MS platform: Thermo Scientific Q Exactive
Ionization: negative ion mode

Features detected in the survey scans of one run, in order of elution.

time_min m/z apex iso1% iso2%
1.24 307.140 1.2e5 - -
1.24 227.004 1.1e5 - -
1.24 365.182 1.1e5 - -
1.24 209.155 1.0e5 - -
1.24 393.213 1.0e5 - -
1.24 153.056 8.6e4 - -
1.25 245.103 3.6e5 - -
1.25 317.160 3.0e5 - -
1.25 349.187 2.2e5 - -
1.25 315.181 2.2e5 - -
1.25 305.161 1.6e5 - -
1.25 243.160 1.5e5 - -
1.25 329.161 1.3e5 - -
1.25 285.134 1.3e5 - -
1.25 351.166 1.3e5 - -
1.25 114.935 1.1e5 - -
1.25 215.165 1.0e5 - -
1.26 227.129 1.6e5 - -
1.26 257.103 1.4e5 - -
1.26 135.051 8.9e4 - -
1.26 225.113 8.7e4 - -
1.27 180.924 3.6e5 - -
1.27 201.113 3.3e5 - -
1.27 289.129 3.2e5 - -
1.27 236.971 2.7e5 - -
1.27 275.150 2.7e5 - -
1.27 229.108 2.4e5 - -
1.27 191.092 2.3e5 - -
1.27 315.145 2.0e5 - -
1.27 303.145 2.0e5 - -
1.27 215.129 1.7e5 - -
1.27 112.015 1.4e5 - -
1.27 227.165 1.2e5 - -
1.27 187.134 1.2e5 - -
1.27 146.046 1.1e5 - -
1.27 83.049 1.1e5 - -
1.27 94.030 1.0e5 - -
1.27 186.077 1.0e5 - -
1.27 389.159 8.8e4 - -
1.27 121.072 7.7e4 - -
1.28 157.051 3.3e5 - -
1.28 219.087 3.0e5 - -
1.28 127.997 2.7e5 - -
1.28 112.041 2.6e5 - -
1.28 275.114 2.6e5 - -
1.28 335.171 2.5e5 - -
1.28 117.019 2.4e5 - -
1.28 283.029 2.4e5 - -
1.28 149.945 2.4e5 - -
1.28 133.051 2.1e5 - -
1.28 157.872 2.0e5 - -
1.28 381.009 2.0e5 - -
1.28 220.996 1.7e5 - -
1.28 104.021 1.7e5 - -
1.28 235.974 1.6e5 - -
1.28 387.027 1.5e5 - -
1.28 103.957 1.5e5 - -
1.28 207.139 1.5e5 - -
1.28 213.113 1.4e5 - -
1.28 139.020 1.4e5 - -
1.28 144.067 1.4e5 - -
1.28 169.051 1.3e5 - -
1.28 110.025 1.2e5 - -
1.28 151.051 1.2e5 - -
1.28 197.082 1.2e5 - -
1.28 235.119 1.2e5 - -
1.28 83.050 1.1e5 - -
1.28 227.092 1.1e5 - -
1.28 142.051 1.1e5 - -
1.28 153.092 1.1e5 - -
1.28 273.098 1.0e5 - -
1.28 175.097 1.0e5 - -
1.28 246.008 1.0e5 - -
1.28 244.118 9.9e4 - -
1.28 136.991 9.0e4 - -
1.28 197.118 9.0e4 - -
1.28 127.015 9.0e4 - -
1.28 140.072 9.0e4 - -
1.28 159.869 8.4e4 - -
1.28 154.947 8.4e4 - -
1.28 249.134 8.0e4 - -
1.29 173.082 3.7e5 - -
1.29 314.946 3.3e5 - -
1.29 153.982 2.6e5 - -
1.29 239.129 2.6e5 - -
1.29 148.906 2.4e5 - -
1.29 99.009 2.3e5 - -
1.29 159.939 2.3e5 - -
1.29 116.035 2.3e5 - -
1.29 412.192 2.2e5 - -
1.29 164.035 2.1e5 - -
1.29 484.213 2.0e5 - -
1.29 110.976 1.8e5 - -
1.29 130.051 1.6e5 - -
1.29 157.871 1.6e5 - -
1.29 247.119 1.6e5 - -
1.29 229.144 1.5e5 - -
1.29 440.223 1.4e5 - -
1.29 261.134 1.4e5 - -
1.29 94.972 1.2e5 - -
